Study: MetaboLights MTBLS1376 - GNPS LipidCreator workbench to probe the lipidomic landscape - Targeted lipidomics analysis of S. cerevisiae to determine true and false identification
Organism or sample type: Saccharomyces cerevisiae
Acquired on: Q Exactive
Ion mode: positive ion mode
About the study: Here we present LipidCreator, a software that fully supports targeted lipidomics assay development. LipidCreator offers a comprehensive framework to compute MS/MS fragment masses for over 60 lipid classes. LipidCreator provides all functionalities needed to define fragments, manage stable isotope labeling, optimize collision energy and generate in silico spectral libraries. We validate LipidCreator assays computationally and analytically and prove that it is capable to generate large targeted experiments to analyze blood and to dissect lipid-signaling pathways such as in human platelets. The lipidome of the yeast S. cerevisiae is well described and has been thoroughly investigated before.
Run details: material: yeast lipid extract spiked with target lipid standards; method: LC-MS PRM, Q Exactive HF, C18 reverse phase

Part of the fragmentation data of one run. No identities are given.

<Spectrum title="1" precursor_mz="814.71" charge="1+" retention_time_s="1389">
<mz>814.74 743.48 490.04 324.50 303.47 299.40 293.83 271.39 248.89 213.66 211.72 211.70 184.07 149.63 113.98 106.14 88.66 77.22 67.82 66.70 62.45 61.94</mz>
<height>12.0 5.7 5.9 5.5 18.5 5.6 4.9 4.8 6.4 5.7 53.7 100.0 18.7 4.9 6.0 5.6 6.1 6.8 6.0 5.5 5.3 5.1</height>
</Spectrum>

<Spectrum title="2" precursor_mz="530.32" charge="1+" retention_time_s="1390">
<mz>530.37 495.44 485.35 359.21 291.23 257.21 211.98 211.96 211.95 211.94 211.94 211.93 211.91 209.12 159.67 133.09 106.86 89.06 83.79 78.71 73.03 60.71</mz>
<height>42.5 17.8 32.1 50.3 20.8 8.6 7.5 9.7 9.5 11.4 22.2 51.4 100.0 5.4 5.5 8.0 5.5 7.1 6.3 6.0 5.6 6.3</height>
</Spectrum>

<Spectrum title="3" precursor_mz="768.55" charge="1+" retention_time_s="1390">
<mz>586.42 579.53 551.50 538.15 495.44 494.43 467.41 337.43 336.33 303.47 300.27 169.46 161.60 157.51 125.79 99.21 92.18 81.19 74.02 67.94 65.23 56.45</mz>
<height>2.9 21.0 21.7 2.6 100.0 5.6 37.3 2.7 2.7 9.6 2.8 2.6 2.6 2.5 2.7 2.7 2.6 2.6 2.8 2.5 3.2 2.6</height>
</Spectrum>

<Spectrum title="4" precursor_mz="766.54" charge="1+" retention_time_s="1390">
<mz>712.96 652.71 577.52 549.49 521.46 495.48 495.44 493.42 467.41 465.39 445.40 303.47 185.21 183.63 130.45 102.53 86.84 70.76 70.71 64.98 64.97 61.78</mz>
<height>6.4 2.9 55.6 26.1 14.6 4.7 76.5 100.0 58.3 24.3 2.9 15.2 2.9 2.9 2.8 2.8 2.9 3.0 2.9 3.4 3.7 3.3</height>
</Spectrum>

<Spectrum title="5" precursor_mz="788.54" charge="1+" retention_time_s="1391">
<mz>772.04 547.37 384.00 303.47 301.08 244.78 243.85 211.97 211.96 211.95 211.95 211.94 211.92 206.17 184.07 176.43 160.89 116.70 78.01 76.01 63.09 58.37</mz>
<height>3.6 4.0 3.3 11.7 4.1 3.7 3.8 5.6 4.7 6.4 8.4 6.5 100.0 3.2 13.6 3.5 4.0 3.4 3.6 3.4 4.2 3.9</height>
</Spectrum>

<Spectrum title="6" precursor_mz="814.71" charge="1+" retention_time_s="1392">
<mz>749.10 396.22 345.97 211.71 211.70 184.07 183.24 158.13 110.76 108.05 107.10 102.14 96.88 93.38 76.52 74.09 70.90 67.91 64.05 62.34</mz>
<height>3.8 3.5 3.4 100.0 14.2 15.4 3.2 3.4 3.1 3.1 4.1 3.4 3.4 3.9 3.2 3.5 4.0 3.3 3.6 3.0</height>
</Spectrum>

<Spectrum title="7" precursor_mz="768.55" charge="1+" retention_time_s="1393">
<mz>724.15 712.94 579.53 551.50 496.45 495.44 494.43 468.41 467.41 371.45 361.00 303.47 221.64 164.90 110.65 86.74 78.21 75.90 73.80 73.80 57.82 55.97</mz>
<height>3.2 4.9 19.6 28.4 3.3 100.0 3.7 4.6 32.0 3.2 3.4 18.9 3.3 2.9 3.0 3.0 3.4 3.5 3.1 3.0 3.2 3.1</height>
</Spectrum>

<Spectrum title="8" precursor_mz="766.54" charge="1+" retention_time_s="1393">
<mz>712.69 593.51 577.52 569.83 549.49 521.46 495.44 493.43 467.41 465.39 383.75 349.08 313.92 303.49 217.42 204.85 144.54 101.38 95.02 71.13 66.04 62.61</mz>
<height>4.1 3.1 39.0 2.4 26.5 12.2 81.1 100.0 53.0 23.0 2.5 2.5 2.7 13.3 2.5 2.5 2.4 2.4 2.5 2.6 2.4 2.8</height>
</Spectrum>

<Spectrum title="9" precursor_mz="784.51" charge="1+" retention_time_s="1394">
<mz>516.89 490.21 464.32 434.12 338.96 337.10 270.65 211.97 211.96 211.95 211.94 211.93 211.93 211.91 169.21 126.77 125.45 101.64 100.74 81.89 74.59 65.69</mz>
<height>4.2 3.9 3.9 4.6 3.9 3.8 4.3 7.3 8.1 8.0 13.9 18.2 21.8 100.0 3.9 3.8 4.2 4.3 4.1 4.6 3.7 3.8</height>
</Spectrum>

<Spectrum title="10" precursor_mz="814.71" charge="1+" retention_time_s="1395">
<mz>784.61 426.04 404.95 302.37 286.81 251.66 211.97 211.96 211.95 211.94 211.93 211.92 211.91 184.07 159.10 150.57 132.42 131.36 85.49 81.52 68.46 58.38</mz>
<height>6.0 6.0 5.9 6.2 5.9 7.1 11.8 18.5 18.5 16.5 28.6 100.0 60.6 29.5 6.5 5.4 5.5 5.8 5.4 5.7 5.9 5.7</height>
</Spectrum>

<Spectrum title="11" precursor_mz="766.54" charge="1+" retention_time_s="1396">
<mz>713.05 712.99 577.52 549.49 521.46 495.44 493.43 493.38 467.41 465.39 303.47 301.78 256.50 209.29 199.54 131.79 88.47 88.33 80.66 66.49 62.12 55.90</mz>
<height>6.0 3.7 51.0 37.0 17.6 80.9 100.0 3.7 62.9 26.4 6.4 3.0 3.0 3.0 2.7 2.7 2.9 2.8 3.0 2.7 2.8 3.0</height>
</Spectrum>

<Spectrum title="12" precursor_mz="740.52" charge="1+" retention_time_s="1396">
<mz>636.51 551.50 523.47 495.44 467.41 309.28 216.74 211.97 211.97 211.96 211.95 211.94 211.93 211.92 211.91 188.64 180.68 136.08 108.95 77.76 56.03 55.66</mz>
<height>2.5 29.7 2.9 10.7 100.0 2.1 1.7 3.1 2.7 6.5 6.5 6.3 9.5 36.6 17.6 1.9 1.8 2.1 1.8 1.7 1.7 1.8</height>
</Spectrum>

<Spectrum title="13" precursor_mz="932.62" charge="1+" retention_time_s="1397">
<mz>932.77 856.61 712.99 712.93 667.12 590.75 569.53 326.35 303.50 206.82 166.87 159.80 129.08 110.16 104.14 84.14 67.65 65.14 65.01</mz>
<height>100.0 6.8 19.7 14.1 6.5 6.4 6.7 7.5 17.8 6.6 6.3 6.6 5.5 6.1 6.0 6.2 6.1 7.5 6.2</height>
</Spectrum>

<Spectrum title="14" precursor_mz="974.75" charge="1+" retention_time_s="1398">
<mz>854.73 739.52 712.59 420.21 413.43 392.27 381.45 303.49 249.04 181.54 161.42 142.95 116.32 114.34 100.70 96.81 70.75 70.57</mz>
<height>62.0 5.0 9.1 4.1 4.9 4.4 4.0 25.8 3.9 4.5 3.9 100.0 4.5 4.5 4.4 3.8 4.3 4.3</height>
</Spectrum>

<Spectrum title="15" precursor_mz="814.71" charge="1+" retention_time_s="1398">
<mz>810.67 750.34 686.64 643.75 502.40 499.59 482.64 303.47 234.42 231.35 211.71 211.70 184.07 154.30 144.82 114.22 100.35 93.19 91.68 78.24 73.96 65.09</mz>
<height>5.9 8.2 7.1 7.8 6.7 7.1 7.6 21.3 7.6 6.2 100.0 98.0 33.3 6.3 8.3 7.3 6.2 5.9 5.9 6.6 6.4 6.4</height>
</Spectrum>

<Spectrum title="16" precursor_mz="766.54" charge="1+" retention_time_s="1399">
<mz>737.92 712.87 712.81 626.45 577.52 549.49 521.46 495.44 493.43 467.41 465.40 364.78 303.49 259.30 244.46 235.46 184.84 150.96 100.00 77.06 62.57 62.53</mz>
<height>3.2 6.8 4.2 3.5 35.5 32.6 7.5 91.5 100.0 50.1 22.1 3.5 17.3 3.3 3.2 3.1 3.3 3.7 3.3 3.4 3.4 3.2</height>
</Spectrum>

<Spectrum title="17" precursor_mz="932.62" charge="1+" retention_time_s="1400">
<mz>932.78 684.24 678.67 514.64 425.28 393.26 212.07 211.98 211.97 211.96 211.95 211.93 211.92 211.91 211.89 193.59 147.15 144.43 103.76 102.37 81.53 71.44</mz>
<height>84.5 5.7 23.9 4.8 4.9 4.9 5.0 8.9 32.4 42.5 33.0 18.2 100.0 16.9 5.0 4.6 4.9 4.7 4.7 4.7 4.8 4.6</height>
</Spectrum>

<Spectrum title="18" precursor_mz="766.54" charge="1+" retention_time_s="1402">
<mz>712.83 622.82 577.52 549.49 521.46 498.02 495.44 493.42 477.27 467.41 465.39 382.55 353.30 344.78 338.47 283.74 234.23 178.64 147.16 138.94 124.29 77.34</mz>
<height>7.0 3.6 35.2 36.5 6.7 4.2 67.9 100.0 3.6 61.6 21.6 3.5 3.7 3.6 3.5 3.5 4.2 4.3 3.9 3.4 3.6 4.3</height>
</Spectrum>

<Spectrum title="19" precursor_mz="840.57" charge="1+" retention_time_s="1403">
<mz>551.49 548.19 546.79 509.43 405.48 381.86 324.71 324.64 211.98 211.97 211.96 211.95 211.94 211.93 211.92 115.84 111.30 102.30 85.31 66.91 65.79 59.10</mz>
<height>4.2 4.7 17.6 4.6 3.9 3.7 4.4 3.7 5.7 18.4 28.9 24.8 24.5 17.6 100.0 3.7 4.3 4.2 4.9 4.2 4.3 3.7</height>
</Spectrum>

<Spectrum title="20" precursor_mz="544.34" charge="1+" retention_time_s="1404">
<mz>223.70 211.98 211.97 211.96 211.95 211.94 211.92 211.91 180.36 178.00 111.36 81.10 77.88 71.62 69.50 68.33 67.04 65.83 65.82 65.54 63.15 55.37</mz>
<height>3.6 4.3 9.8 15.0 13.8 11.5 100.0 12.5 4.4 4.5 3.6 3.7 3.7 3.5 3.3 3.4 3.5 3.8 3.4 3.4 4.0 3.8</height>
</Spectrum>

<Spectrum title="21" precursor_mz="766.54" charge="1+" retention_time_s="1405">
<mz>713.03 603.71 577.52 549.49 529.50 528.47 521.46 495.44 493.42 467.41 465.39 311.11 135.45 134.19 127.52 127.37 125.83 122.08 87.35 84.44 73.61 65.01</mz>
<height>24.8 6.4 43.8 42.3 6.0 6.4 23.0 79.5 100.0 46.6 23.6 6.4 5.4 5.6 5.6 5.6 6.4 6.2 7.4 6.4 5.8 7.2</height>
</Spectrum>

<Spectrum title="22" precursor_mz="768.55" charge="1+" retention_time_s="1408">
<mz>753.42 678.06 579.53 551.50 523.48 497.45 495.48 495.44 467.41 358.82 212.72 211.97 211.96 211.95 211.94 211.94 211.93 211.91 160.45 159.92 65.72 55.34</mz>
<height>3.6 4.0 17.8 19.6 3.5 4.0 4.9 100.0 34.5 3.5 3.4 6.2 9.1 4.9 9.9 14.2 50.5 43.6 3.4 3.4 4.1 3.4</height>
</Spectrum>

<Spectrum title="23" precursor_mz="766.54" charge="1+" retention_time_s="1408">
<mz>729.77 712.62 617.04 577.52 565.49 551.58 551.53 549.49 521.46 495.44 493.42 467.41 466.18 465.39 304.78 258.45 164.29 135.17 73.95 67.68 60.93 57.62</mz>
<height>7.7 26.3 6.4 40.1 6.1 7.0 6.2 33.5 11.4 80.4 100.0 40.9 7.1 9.7 6.9 6.2 5.9 6.2 6.4 6.3 6.1 6.4</height>
</Spectrum>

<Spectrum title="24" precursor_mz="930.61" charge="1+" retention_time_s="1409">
<mz>631.55 492.11 409.85 350.37 326.45 303.47 287.05 271.34 211.97 211.96 211.95 211.92 211.91 211.90 169.28 155.93 126.20 95.00 85.50 80.08 73.43 66.00</mz>
<height>10.2 4.6 5.2 4.6 4.7 11.7 4.2 4.4 8.8 9.9 12.5 100.0 31.7 5.3 4.5 4.3 4.2 5.2 4.1 4.1 4.3 4.3</height>
</Spectrum>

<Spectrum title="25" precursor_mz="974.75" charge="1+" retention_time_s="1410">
<mz>596.77 357.68 331.04 211.97 211.96 211.95 211.95 211.94 211.92 192.72 187.16 185.50 174.26 157.12 109.41 108.50 108.13 71.49</mz>
<height>4.2 3.3 3.8 5.0 10.4 13.0 13.3 12.0 100.0 4.1 3.4 3.6 5.1 3.8 3.4 4.0 4.1 3.6</height>
</Spectrum>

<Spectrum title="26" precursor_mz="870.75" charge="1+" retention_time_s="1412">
<mz>870.76 713.19 667.94 342.58 328.85 303.49 213.21 199.97 177.78 152.76 150.68 141.07 123.74 117.05 115.12 108.63 86.57 85.94 83.25 81.83 67.94 61.08</mz>
<height>100.0 14.9 5.6 5.4 6.1 28.2 5.0 5.6 5.3 5.1 5.1 5.4 6.2 5.2 5.5 5.4 5.3 5.7 5.5 5.9 6.2 5.6</height>
</Spectrum>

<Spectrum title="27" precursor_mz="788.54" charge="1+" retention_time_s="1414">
<mz>779.16 583.56 362.37 303.46 211.97 211.96 211.96 211.95 211.94 211.93 211.91 184.07 144.04 130.71 116.75 94.21 78.50 73.92 73.57 71.49 65.50 60.74</mz>
<height>7.1 6.3 7.9 11.9 10.0 33.4 46.1 41.1 41.8 90.3 100.0 10.4 6.9 6.7 7.1 7.4 6.3 6.6 6.5 6.8 6.1 7.8</height>
</Spectrum>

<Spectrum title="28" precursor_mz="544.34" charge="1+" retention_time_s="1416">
<mz>502.07 495.19 479.94 303.47 212.94 211.78 211.77 147.33 143.48 103.63 103.49 96.24 81.79 77.22 70.83 70.76</mz>
<height>4.9 5.1 4.4 12.5 4.5 100.0 46.0 4.8 5.3 4.7 4.9 4.6 4.6 4.5 5.1 4.9</height>
</Spectrum>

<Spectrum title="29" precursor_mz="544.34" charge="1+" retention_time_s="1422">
<mz>544.22 465.13 368.18 322.61 303.49 211.78 211.77 118.00 104.79 103.95 97.97 84.42 84.37 64.77 63.38 55.27 51.15</mz>
<height>5.7 5.0 5.8 5.8 26.8 100.0 65.2 5.4 4.7 5.4 6.1 5.7 5.8 4.6 4.5 4.5 5.0</height>
</Spectrum>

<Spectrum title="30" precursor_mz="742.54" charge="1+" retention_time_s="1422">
<mz>546.79 528.78 400.27 392.16 368.21 329.59 304.42 303.49 211.98 211.97 211.97 211.96 211.95 211.94 211.93 211.92 128.23 91.25 68.60 63.76 56.50 53.46</mz>
<height>43.1 26.1 4.9 4.7 4.9 4.6 4.7 19.2 6.3 7.1 20.2 22.0 19.9 28.1 51.1 100.0 4.7 4.8 4.5 4.7 5.1 4.8</height>
</Spectrum>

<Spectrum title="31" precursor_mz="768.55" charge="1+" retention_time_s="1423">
<mz>712.71 579.53 551.50 495.44 467.41 389.27 303.49 183.97 167.92 160.63 120.23 89.44 88.10 77.29 74.13 74.01 70.78 65.25 60.78 60.26 59.39 54.01</mz>
<height>10.3 18.2 21.0 100.0 32.2 5.0 28.3 5.9 4.8 4.2 5.1 4.3 4.7 5.3 4.5 5.0 5.2 4.7 4.1 4.9 4.2 4.1</height>
</Spectrum>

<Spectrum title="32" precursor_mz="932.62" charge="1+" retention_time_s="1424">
<mz>887.24 661.60 660.60 635.59 633.57 632.57 631.57 605.54 604.54 223.11 211.97 211.96 211.95 211.94 211.93 211.92 211.91 211.90 211.89 168.29 121.67 90.00</mz>
<height>5.2 18.7 6.7 7.2 22.5 26.9 5.0 8.5 8.7 4.9 10.6 19.6 20.2 17.2 26.6 100.0 40.2 8.0 5.7 4.7 4.6 4.7</height>
</Spectrum>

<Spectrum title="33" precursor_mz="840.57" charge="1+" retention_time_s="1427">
<mz>765.25 706.00 704.48 546.79 490.91 381.28 303.49 211.98 211.97 211.96 211.95 211.94 211.93 211.92 211.91 211.90 125.80 83.84 83.42 76.90 65.76 65.17</mz>
<height>3.9 3.9 4.2 14.6 4.2 4.2 17.4 5.7 13.1 19.4 21.0 18.1 15.7 100.0 13.8 5.9 5.3 3.6 3.7 3.8 4.4 4.3</height>
</Spectrum>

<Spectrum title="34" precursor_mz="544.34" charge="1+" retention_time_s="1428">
<mz>539.45 518.73 400.83 374.11 234.18 221.86 211.98 211.97 211.96 211.95 211.94 211.93 211.91 211.90 168.88 140.55 118.41 77.92 68.23 65.69 57.19 50.37</mz>
<height>5.3 5.5 5.9 5.5 5.5 5.5 5.9 22.9 36.5 36.8 36.2 47.8 100.0 13.2 5.4 5.0 6.0 5.1 5.0 4.9 5.9 5.2</height>
</Spectrum>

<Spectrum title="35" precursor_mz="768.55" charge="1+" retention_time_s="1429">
<mz>743.99 712.90 627.53 579.53 551.50 495.44 467.41 450.14 436.13 385.53 373.16 350.85 332.15 285.48 258.02 208.07 133.62 130.42 125.75 92.88 83.39 67.37</mz>
<height>4.8 18.1 5.0 15.1 16.3 100.0 37.2 4.8 4.1 4.6 4.2 4.2 4.7 4.1 4.5 3.9 4.3 4.1 4.0 4.1 3.7 3.9</height>
</Spectrum>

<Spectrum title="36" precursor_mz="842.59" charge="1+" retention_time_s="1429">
<mz>746.48 606.25 376.32 303.49 217.34 211.99 211.97 211.96 211.96 211.95 211.93 211.92 211.91 211.90 170.38 142.94 131.63 95.77 77.94 68.38</mz>
<height>4.6 5.2 4.4 13.1 4.5 5.4 14.5 32.0 38.0 31.9 22.6 100.0 18.7 5.0 4.1 4.7 5.2 4.9 4.6 4.0</height>
</Spectrum>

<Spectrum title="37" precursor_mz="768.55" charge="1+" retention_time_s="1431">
<mz>579.54 551.50 495.44 467.41 443.84 365.60 320.23 211.98 211.97 211.96 211.95 211.93 211.90 191.07 144.53 136.95 77.91 74.81 71.47 71.46 68.52 60.83</mz>
<height>19.8 26.6 81.8 35.6 5.7 5.6 5.4 6.2 41.9 100.0 38.3 52.9 10.7 5.4 5.1 5.6 5.4 5.3 6.6 5.5 6.1 5.3</height>
</Spectrum>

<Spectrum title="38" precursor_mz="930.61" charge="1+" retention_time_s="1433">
<mz>659.60 631.56 599.82 575.50 459.69 425.92 307.34 303.49 211.97 211.96 211.94 211.94 211.92 211.89 200.61 106.79 103.05 94.61 93.88 80.93 71.13 65.77</mz>
<height>18.4 6.4 4.6 17.7 6.1 4.6 4.6 19.4 24.1 100.0 33.1 26.2 30.8 4.7 4.9 4.6 4.3 4.5 4.4 4.5 4.4 4.4</height>
</Spectrum>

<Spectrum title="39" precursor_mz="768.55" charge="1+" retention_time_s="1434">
<mz>739.49 712.97 647.47 589.77 579.53 551.50 495.44 467.41 385.21 368.83 322.90 303.47 202.87 200.88 194.68 163.40 97.56 92.01 82.65 78.79 58.51 54.10</mz>
<height>5.8 22.7 6.1 7.1 11.8 11.0 100.0 28.3 6.2 6.3 6.3 25.0 5.7 6.1 6.2 6.0 6.1 5.2 6.3 5.2 6.7 5.2</height>
</Spectrum>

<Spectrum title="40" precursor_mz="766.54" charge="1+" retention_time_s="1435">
<mz>577.52 558.13 544.82 495.44 493.43 467.41 320.22 315.43 276.29 211.96 191.90 146.59 121.95 77.66 77.40 75.45 71.44 70.33 68.62 65.72 65.56 63.12</mz>
<height>3.8 4.1 4.1 15.6 20.4 5.8 4.1 4.6 3.6 100.0 4.1 3.7 4.2 3.8 4.0 3.8 3.8 3.7 4.1 4.2 3.7 4.6</height>
</Spectrum>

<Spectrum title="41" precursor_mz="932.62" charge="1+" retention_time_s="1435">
<mz>689.64 687.63 661.61 659.60 633.58 631.57 605.55 603.53 577.52 575.50 549.49 547.47 521.46 519.44 303.47 265.25 237.22 97.10</mz>
<height>5.3 4.1 100.0 8.6 43.2 8.2 8.0 6.5 6.5 32.4 1.3 34.7 6.0 5.2 1.6 1.5 3.1 1.2</height>
</Spectrum>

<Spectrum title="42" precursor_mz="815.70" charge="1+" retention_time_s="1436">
<mz>637.87 592.16 303.49 211.96 211.95 211.93 211.92 211.90 184.07 162.01 154.22 145.00 137.86 126.52 125.83 90.76 85.25 81.55 74.60 65.72 59.83</mz>
<height>6.0 6.0 13.9 92.1 100.0 35.2 28.3 5.0 25.8 6.4 4.7 6.4 5.9 5.9 5.3 6.3 5.9 8.8 6.5 5.8 5.2</height>
</Spectrum>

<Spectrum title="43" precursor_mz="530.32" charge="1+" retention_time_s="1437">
<mz>530.37 495.44 485.35 450.67 359.21 291.23 265.18 248.43 238.43 211.98 211.96 211.95 211.94 211.92 211.90 177.11 165.09 133.09 73.03 69.07 68.53 65.79</mz>
<height>41.2 27.0 37.8 7.2 57.7 14.4 6.6 6.7 6.6 28.7 80.9 88.5 43.6 100.0 13.2 10.4 11.5 13.4 22.0 6.6 7.6 8.3</height>
</Spectrum>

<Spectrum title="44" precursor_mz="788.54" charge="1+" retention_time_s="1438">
<mz>781.09 630.10 628.75 527.91 387.81 375.77 239.40 211.98 211.97 211.96 211.95 211.94 211.93 211.91 187.51 184.07 116.63 99.63 98.84 89.48 81.32 71.42</mz>
<height>5.7 7.0 8.7 6.3 8.1 6.2 6.5 9.6 25.4 51.2 56.5 46.0 73.3 100.0 6.6 10.2 7.2 6.2 7.1 7.2 5.9 8.4</height>
</Spectrum>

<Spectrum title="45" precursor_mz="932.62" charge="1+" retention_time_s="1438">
<mz>689.64 687.63 661.61 659.60 633.58 631.57 605.55 603.53 577.52 575.50 547.47 521.46 519.44 311.26 265.25 237.22</mz>
<height>8.2 1.8 100.0 3.5 40.6 5.0 4.2 7.8 3.1 31.5 33.9 2.6 11.7 1.1 1.5 2.9</height>
</Spectrum>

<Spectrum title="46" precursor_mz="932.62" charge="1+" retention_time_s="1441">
<mz>713.04 689.64 687.63 661.61 659.60 635.60 633.58 631.56 605.55 603.53 577.52 575.50 547.47 521.46 519.44 265.25 237.22</mz>
<height>1.6 7.8 1.7 100.0 2.8 1.4 40.3 4.3 4.1 7.9 3.0 30.7 35.7 1.7 12.8 1.3 2.5</height>
</Spectrum>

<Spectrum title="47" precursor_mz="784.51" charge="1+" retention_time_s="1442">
<mz>782.23 778.89 776.38 526.82 441.50 383.52 335.16 303.47 258.99 211.97 211.97 211.96 211.95 211.94 211.93 211.91 211.90 123.13 90.20 65.71 62.68 57.40</mz>
<height>6.4 6.2 6.7 5.9 7.2 6.1 5.9 20.5 5.9 8.4 30.5 43.2 42.5 44.4 75.5 100.0 21.8 6.6 6.3 5.7 6.1 6.4</height>
</Spectrum>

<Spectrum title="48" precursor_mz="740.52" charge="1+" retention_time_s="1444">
<mz>668.02 560.50 520.12 467.41 334.78 303.47 281.05 211.97 211.97 211.96 211.95 211.94 211.92 211.91 211.90 191.75 157.26 139.99 125.76 78.03 71.27 66.51</mz>
<height>7.5 6.0 6.1 42.9 6.5 23.5 5.7 9.4 33.2 46.6 38.9 36.0 100.0 67.3 9.5 6.5 5.4 6.1 5.8 5.4 5.9 5.4</height>
</Spectrum>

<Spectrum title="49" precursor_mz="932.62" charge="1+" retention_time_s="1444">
<mz>712.98 689.64 687.63 661.61 659.60 650.04 633.58 631.56 605.55 603.54 589.71 577.52 575.50 549.49 547.47 521.46 519.44 303.47 265.25 237.22 84.72 74.05</mz>
<height>5.2 10.9 1.6 100.0 8.6 1.2 36.6 7.0 2.6 8.3 1.2 6.8 31.2 4.6 36.9 1.2 13.8 5.8 1.6 2.1 1.3 1.2</height>
</Spectrum>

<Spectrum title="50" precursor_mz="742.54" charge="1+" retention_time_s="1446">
<mz>696.88 629.13 546.79 528.77 280.80 279.90 256.45 212.00 211.98 211.97 211.96 211.95 211.94 211.93 211.92 211.91 169.54 167.75 123.88 120.65 74.60 71.49</mz>
<height>4.3 4.0 14.8 4.2 4.2 4.7 4.4 4.8 5.5 14.8 18.8 25.3 18.0 18.4 100.0 17.4 4.2 3.9 4.1 3.9 5.2 4.4</height>
</Spectrum>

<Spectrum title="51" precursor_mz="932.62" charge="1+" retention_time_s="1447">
<mz>811.28 801.52 689.64 661.61 659.60 633.58 605.55 603.53 577.52 575.50 549.49 547.47 519.44 211.98 211.97 211.96 211.95 211.94 211.93 211.92 211.29 71.48</mz>
<height>4.2 5.3 5.9 98.4 14.0 40.8 4.5 4.6 18.1 25.2 20.8 36.2 6.9 4.8 15.9 23.9 26.2 19.7 17.9 100.0 4.3 4.7</height>
</Spectrum>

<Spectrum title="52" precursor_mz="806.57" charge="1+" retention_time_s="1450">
<mz>636.10 536.07 486.50 339.39 321.88 309.17 303.49 269.72 230.33 211.98 211.97 211.96 211.95 211.94 211.93 211.92 211.90 80.41 67.47 66.13</mz>
<height>4.9 3.9 4.2 4.6 4.0 4.3 14.8 4.2 4.0 5.1 15.6 27.7 27.5 24.0 12.9 100.0 4.4 3.9 3.8 3.9</height>
</Spectrum>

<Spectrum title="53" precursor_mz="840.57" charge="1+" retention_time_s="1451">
<mz>805.41 519.31 433.11 350.64 302.61 286.42 223.85 215.96 213.06 211.97 211.96 211.96 211.95 211.94 211.92 211.91 184.91 144.49 111.16 79.51 72.90 63.15</mz>
<height>6.5 6.1 5.6 5.7 5.5 5.7 5.6 5.5 6.4 8.5 34.0 46.4 40.0 35.1 100.0 58.0 6.9 6.4 5.7 6.0 5.8 5.9</height>
</Spectrum>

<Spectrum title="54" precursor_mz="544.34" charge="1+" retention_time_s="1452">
<mz>479.48 464.43 321.98 291.50 248.80 211.98 211.97 211.96 211.95 211.94 211.93 211.91 211.90 211.89 183.19 163.42 109.03 81.76 76.72 72.79 71.45 65.76</mz>
<height>6.6 6.6 6.3 6.2 5.6 8.6 27.2 47.6 47.0 31.4 100.0 46.4 6.6 6.6 6.0 5.6 6.4 5.8 5.8 5.9 5.5 5.9</height>
</Spectrum>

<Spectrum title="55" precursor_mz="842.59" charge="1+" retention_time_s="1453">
<mz>780.08 620.03 483.45 408.12 289.74 222.61 211.98 211.97 211.96 211.95 211.94 211.92 211.91 211.90 175.70 167.74 160.21 148.74 111.20 99.31 71.51 65.59</mz>
<height>6.1 7.1 5.8 6.7 5.9 5.6 7.2 31.3 47.8 45.5 34.5 100.0 58.3 7.8 6.1 5.7 6.3 5.7 6.0 6.8 5.5 6.2</height>
</Spectrum>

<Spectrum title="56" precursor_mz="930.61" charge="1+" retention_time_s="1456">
<mz>930.79 893.54 783.54 770.69 596.09 528.11 489.68 399.40 376.84 211.98 211.97 211.96 211.95 211.94 211.93 211.92 196.36 167.69 94.35 79.40 71.57 71.22</mz>
<height>8.4 4.9 4.4 5.3 5.6 4.8 4.7 5.0 5.3 6.9 17.0 36.2 37.5 29.5 27.9 100.0 4.5 4.3 4.4 4.9 5.4 4.8</height>
</Spectrum>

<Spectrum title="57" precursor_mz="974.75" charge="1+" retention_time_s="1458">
<mz>906.18 885.30 703.66 675.63 577.52 575.50 567.27 362.93 360.97 274.72 261.31 243.87 211.97 211.96 211.95 211.94 211.93 211.92 211.90 211.89 124.33 68.42</mz>
<height>4.8 5.2 26.5 8.3 9.7 19.9 5.0 5.8 4.8 6.0 4.9 4.8 13.7 30.1 42.7 34.4 22.8 100.0 21.4 5.6 4.7 5.8</height>
</Spectrum>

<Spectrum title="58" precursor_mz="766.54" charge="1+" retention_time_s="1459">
<mz>549.49 493.42 467.41 434.26 330.41 303.47 260.58 231.40 211.98 211.97 211.96 211.95 211.93 211.92 211.90 211.89 177.30 154.98 133.75 97.31 75.19 54.23</mz>
<height>6.6 10.2 8.9 6.4 7.8 18.5 6.6 5.7 10.1 45.1 73.5 60.8 45.8 100.0 17.3 7.7 6.2 5.8 5.7 6.0 6.2 6.1</height>
</Spectrum>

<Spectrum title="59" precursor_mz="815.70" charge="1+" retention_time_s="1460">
<mz>774.06 571.09 441.11 414.76 355.25 320.66 211.98 211.97 211.96 211.95 211.93 211.92 211.90 184.07 173.26 164.89 139.91 85.00 84.19 83.38 73.06 71.50</mz>
<height>5.2 5.1 5.5 5.9 5.2 6.6 6.8 35.0 58.3 51.1 26.5 100.0 16.7 43.1 5.4 5.5 5.4 5.2 5.5 5.7 5.7 5.2</height>
</Spectrum>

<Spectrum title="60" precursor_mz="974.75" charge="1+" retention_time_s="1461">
<mz>717.68 712.73 703.66 689.64 675.63 575.50 561.49 547.47 265.25 237.22</mz>
<height>2.0 1.6 100.0 4.6 37.5 46.6 4.5 30.3 1.0 2.5</height>
</Spectrum>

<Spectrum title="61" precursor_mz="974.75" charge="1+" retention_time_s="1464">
<mz>717.67 713.12 703.66 689.64 675.63 575.50 561.49 547.47 311.26 303.49 265.25 237.22</mz>
<height>1.7 1.6 100.0 4.2 34.2 45.7 6.1 28.7 1.5 1.9 1.6 2.2</height>
</Spectrum>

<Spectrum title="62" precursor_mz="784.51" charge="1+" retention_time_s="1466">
<mz>681.93 471.38 343.36 303.47 295.11 212.98 211.96 211.95 198.83 169.87 153.08 122.67 103.32 77.71 65.66 60.59 57.35</mz>
<height>8.0 6.1 6.5 15.3 6.8 5.6 66.4 100.0 7.6 6.0 6.4 5.7 5.4 4.9 5.7 6.3 4.5</height>
</Spectrum>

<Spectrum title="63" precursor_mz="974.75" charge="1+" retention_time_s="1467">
<mz>717.67 712.63 703.66 701.64 689.64 675.63 575.50 561.49 547.47 547.43 265.25 237.22</mz>
<height>3.3 2.5 100.0 1.2 4.8 38.3 42.5 8.3 29.3 1.5 1.2 3.8</height>
</Spectrum>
